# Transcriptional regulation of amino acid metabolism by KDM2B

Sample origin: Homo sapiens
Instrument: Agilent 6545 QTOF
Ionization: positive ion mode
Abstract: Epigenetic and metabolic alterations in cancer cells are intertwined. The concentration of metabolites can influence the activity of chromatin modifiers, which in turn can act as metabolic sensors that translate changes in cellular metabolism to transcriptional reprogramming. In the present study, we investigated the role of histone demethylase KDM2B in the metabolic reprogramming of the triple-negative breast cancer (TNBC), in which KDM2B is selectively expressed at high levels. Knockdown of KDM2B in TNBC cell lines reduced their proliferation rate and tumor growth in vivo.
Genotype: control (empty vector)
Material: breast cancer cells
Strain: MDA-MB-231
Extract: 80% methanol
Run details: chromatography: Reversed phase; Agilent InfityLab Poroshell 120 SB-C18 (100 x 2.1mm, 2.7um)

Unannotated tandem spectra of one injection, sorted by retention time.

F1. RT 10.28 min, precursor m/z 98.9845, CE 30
98.9845 999
71.0499 13
55.0552 10
70.0662 8
83.0862 8
56.0506 7
58.0295 7

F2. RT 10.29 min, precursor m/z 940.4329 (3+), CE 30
1001.9741 999
1002.4855 848
1002.9671 587
1116.5374 502
1116.0375 439
686.3794 329
1281.0822 304
1117.0281 300
1295.1139 283
1202.5651 282
944.4487 278
1295.5912 235
1202.0457 234
1294.5953 230
1059.0076 223
1158.5536 218
1231.0466 191
1058.5065 183
1203.0265 173
1230.5646 169
232.1307 167
1003.4893 160
945.4638 156
930.4547 152
1281.6006 151
1059.5120 136
1117.5276 130
844.4272 126
1203.5480 124
944.9701 124
687.3738 120
1280.6003 107
1145.0244 102
1296.0823 101
1159.5668 101
1144.5468 100

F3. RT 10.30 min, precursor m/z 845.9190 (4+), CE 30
1308.6979 999
1308.2041 577
1309.1919 554
1307.6656 428
1293.6958 405
3047.8267 363
1185.5750 362
872.7944 342
1987.9901 336
616.3036 315
842.9629 301
2397.0459 290
873.1368 286
1551.0920 284
1177.0645 283
819.5307 275
852.0186 260
821.2691 244

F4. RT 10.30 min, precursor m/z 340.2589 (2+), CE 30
114.0923 999
566.4301 137
436.3212 115
322.2502 113
435.3326 110
209.1662 91
453.3425 83
331.2556 72
113.1082 62
340.2583 54
228.1575 48
71.6547 48
96.0816 48
567.4369 48
226.1927 43
115.0952 43

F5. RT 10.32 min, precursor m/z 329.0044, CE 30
98.9845 999
174.9930 81

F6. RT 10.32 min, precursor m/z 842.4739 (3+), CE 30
1326.7526 999
1327.7660 717
930.5342 695
774.4401 340
298.1404 317
562.2930 301
1029.6196 281
931.5276 260
744.4164 246
857.4883 232
283.1775 217
661.3691 213
958.5319 209
197.1279 199
1427.7928 172
1158.6311 170
1328.7271 166
262.1530 155
1428.7655 154
630.3691 147
1030.6132 146
959.5459 142
985.5474 140
242.1517 139
1229.6670 133
775.4437 132
873.5286 115
663.8766 112
664.3799 112
631.3610 106
553.2969 95
858.4948 94
186.1239 93
1230.6901 92
531.2881 91
1143.1526 87

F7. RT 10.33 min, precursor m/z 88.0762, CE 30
88.0763 999
70.0662 266
72.9988 24
69.0707 15

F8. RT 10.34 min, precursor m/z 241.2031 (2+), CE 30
58.0659 999
342.2671 783
123.1165 363
241.2034 319
343.2663 171
81.0707 118
140.1435 115
135.1176 68
71.1728 65
121.1011 60
84.0813 59
113.0602 52
95.0863 50
205.1229 50
109.1014 46
183.1027 44
57.0709 44
183.9114 43

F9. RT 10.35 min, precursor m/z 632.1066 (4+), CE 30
930.5309 999
774.4345 685
661.3683 680
298.1408 630
562.2878 583
931.5345 492
1326.7540 479
663.8767 475
664.3799 417
1327.7629 292
744.4166 288
1029.6099 269
958.5319 254
857.4937 224
283.1776 220
197.1279 219
369.2126 207
873.5286 204
262.1530 198
186.1239 194
563.2930 187
662.3705 187
242.1517 180
397.2078 179
714.3995 179
775.4642 178
630.3541 166
553.2969 160
1030.6133 154
185.1643 147
415.2492 141
348.1988 139
442.9152 136
932.5310 136
249.1250 130
655.8546 130

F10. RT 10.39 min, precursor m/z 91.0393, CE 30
72.0818 999
59.0309 668
73.0462 357
77.0411 264
70.0657 82
58.0345 62
65.0395 57

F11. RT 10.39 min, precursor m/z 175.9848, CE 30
88.0222 999
130.0326 859
114.9571 190
117.9801 175
115.9644 119
116.9718 95
84.9605 70
132.9671 68
161.9691 54
131.0363 50

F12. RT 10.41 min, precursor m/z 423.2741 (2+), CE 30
89.0606 999
133.0866 739
102.0681 195
177.1130 160
87.0443 129
124.0811 118
80.0550 118
71.7186 74
155.0987 73
73.0290 67
